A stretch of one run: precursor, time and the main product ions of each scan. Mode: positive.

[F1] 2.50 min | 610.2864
102.0513; 24
110.0691; 17
127.0851; 37
136.0703; 17
155.0806; 35
185.1286; 16
186.1226; 17
189.0843; 42
203.0992; 28
213.1199; 17
219.1595; 17
227.1121; 26
244.1351; 31
253.1293; 25
286.1406; 88
325.1508; 47
339.1987; 18
380.1898; 22
407.1846; 20
422.2040; 31
430.3034; 17
466.2710; 17
494.2740; 24
535.2553; 17
536.2482; 19
553.2682; 32
591.2939; 19
610.2878; 100

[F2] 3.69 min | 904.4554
120.0787; 16
138.0518; 19
170.1380; 25
209.1064; 15
229.1495; 17
234.1090; 17
315.0688; 15
326.2047; 15
331.1587; 22
376.2206; 25
427.2568; 23
439.2918; 48
461.2712; 38
462.2773; 39
463.2892; 23
464.7349; 15
472.2338; 27
518.0911; 18
524.3427; 17
563.8607; 15
582.2614; 15
599.3240; 17
867.4159; 18
886.4471; 19
887.4251; 26
887.4761; 28
889.4230; 20
904.4537; 100

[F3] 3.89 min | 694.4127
120.0783; 28
133.0321; 19
147.0738; 33
148.0597; 35
183.1439; 29
197.1252; 30
212.1473; 20
217.1334; 26
227.1036; 36
229.1506; 25
239.1351; 29
244.1277; 100
245.1323; 35
252.1306; 21
301.1584; 27
323.1014; 19
326.2122; 22
335.1175; 20
336.6988; 20
341.1437; 19
343.2000; 23
344.1894; 33
388.2103; 24
427.2602; 19
440.2521; 25
525.3292; 27
567.2601; 19
594.3350; 20

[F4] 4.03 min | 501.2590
116.0719; 15
120.0792; 13
127.0884; 7
133.0596; 7
136.0745; 7
155.0810; 11
183.1513; 19
184.0717; 10
213.0878; 15
214.0893; 6
229.0961; 24
229.1571; 13
230.1129; 100
231.1137; 11
233.1295; 9
245.1259; 9
252.1351; 6
261.1223; 15
269.1625; 7
301.1870; 6
337.2207; 34
344.2115; 6
365.2183; 14
399.1984; 5
476.2549; 11
477.2570; 5
484.2589; 5
484.2909; 7

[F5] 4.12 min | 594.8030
116.0681; 11
136.0718; 25
150.8284; 10
155.0774; 12
187.1055; 10
213.0827; 19
217.1338; 10
221.0768; 12
229.1546; 26
230.1121; 45
235.1426; 25
244.1317; 12
252.1306; 12
263.1331; 19
273.1327; 20
301.1469; 14
318.1296; 100
326.2059; 11
337.2202; 23
360.1867; 13
365.1797; 11
365.2196; 28
367.1986; 11
391.1692; 10
478.2592; 18
576.3252; 11
581.3533; 10
592.3075; 13

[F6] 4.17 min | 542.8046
116.0684; 12
119.0790; 10
136.0725; 13
169.1329; 15
195.1107; 12
197.1271; 26
199.1428; 14
212.1048; 22
217.1328; 10
229.1533; 32
230.1123; 20
230.1580; 10
231.1142; 10
244.1330; 11
263.1380; 47
264.1422; 14
275.1101; 11
277.1483; 10
296.1914; 17
302.1487; 9
313.1515; 13
331.1595; 12
360.1921; 100
361.1928; 35
385.1851; 11
397.2458; 14
425.2110; 9
468.2393; 11

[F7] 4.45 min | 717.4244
96.9475; 14
110.0794; 32
133.0618; 17
136.0781; 23
166.0585; 14
184.1423; 14
211.1530; 14
227.1802; 18
229.1495; 100
231.1375; 15
251.1528; 14
263.1397; 19
277.1610; 22
279.0473; 17
279.1408; 24
280.1656; 14
284.0876; 15
366.6728; 16
376.1896; 21
398.1432; 16
423.2718; 15
436.6726; 18
439.2935; 17
440.2900; 21
482.3450; 16
489.2775; 38
699.4282; 16
717.4290; 23

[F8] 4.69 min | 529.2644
130.0454; 5
169.0199; 6
227.1171; 26
229.1538; 27
230.1536; 9
233.1278; 7
253.8921; 8
254.9289; 6
255.1123; 100
255.2464; 6
256.1127; 28
257.1139; 7
283.1077; 59
284.1032; 7
295.1231; 7
310.0714; 5
341.0098; 6
341.2044; 5
351.2097; 5
356.0021; 6
360.6646; 6
360.8912; 7
380.1621; 12
386.0710; 6
400.2171; 5
431.9792; 5
496.7372; 6
522.7538; 5

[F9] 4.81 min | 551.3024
89.0585; 18
137.0680; 21
140.0736; 34
169.1326; 36
197.1262; 37
245.1271; 21
279.1725; 22
295.6887; 23
296.1951; 23
297.1973; 16
310.1382; 42
315.1624; 23
342.1797; 21
381.2155; 37
395.2599; 19
409.2073; 54
410.2112; 28
423.2437; 17
445.2581; 25
466.2451; 17
473.2738; 100
474.2792; 44
480.2887; 23
495.2595; 28
496.2591; 26
508.2747; 87
509.2858; 18
510.2841; 18

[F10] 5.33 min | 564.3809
103.0518; 16
104.0774; 17
111.0703; 17
136.0295; 15
156.8866; 14
161.0170; 17
185.0824; 16
210.0504; 20
222.0411; 14
229.1532; 17
244.0958; 19
246.1063; 15
272.9444; 20
279.0110; 14
330.1611; 20
337.1110; 13
353.1568; 14
366.1213; 14
379.0640; 19
395.9608; 18
412.8827; 15
414.9292; 13
455.5158; 23
474.0855; 14
505.1325; 20
507.0825; 14
516.3823; 18
564.3866; 100

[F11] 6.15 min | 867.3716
161.0197; 3
177.0580; 4
183.8217; 3
218.0779; 3
235.0897; 3
260.8188; 3
266.1106; 3
364.7232; 3
379.1495; 3
396.9310; 3
399.1997; 3
418.4276; 4
419.1436; 3
430.1467; 3
437.2069; 3
438.2408; 3
449.1742; 3
452.7541; 4
453.1691; 100
453.2289; 6
454.1696; 32
454.2162; 3
455.1688; 13
456.7687; 3
465.0398; 3
734.9344; 3
772.0659; 3
828.4512; 3

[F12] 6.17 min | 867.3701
58.9133; 6
107.9687; 8
121.0285; 7
202.2107; 6
434.4830; 6
437.1947; 11
453.1695; 100
454.1678; 34
454.2338; 7
456.1697; 6
457.1728; 8
465.1688; 7
491.2852; 7
540.4553; 7
540.8343; 6
558.8269; 8
568.9526; 7
577.7588; 7
651.7587; 6
684.8784; 7
685.9714; 6
701.0485; 7
715.9650; 7
717.8705; 6
729.1960; 7
735.9756; 6
826.8220; 6
851.0451; 6

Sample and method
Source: Pseudomonas aeruginosa
Mass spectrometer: maXis
Preparation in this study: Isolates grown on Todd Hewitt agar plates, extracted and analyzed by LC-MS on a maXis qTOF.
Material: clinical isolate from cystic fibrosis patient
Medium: Todd Hewitt agar
Title: CF Strains Todd Hewitt Agar
MassIVE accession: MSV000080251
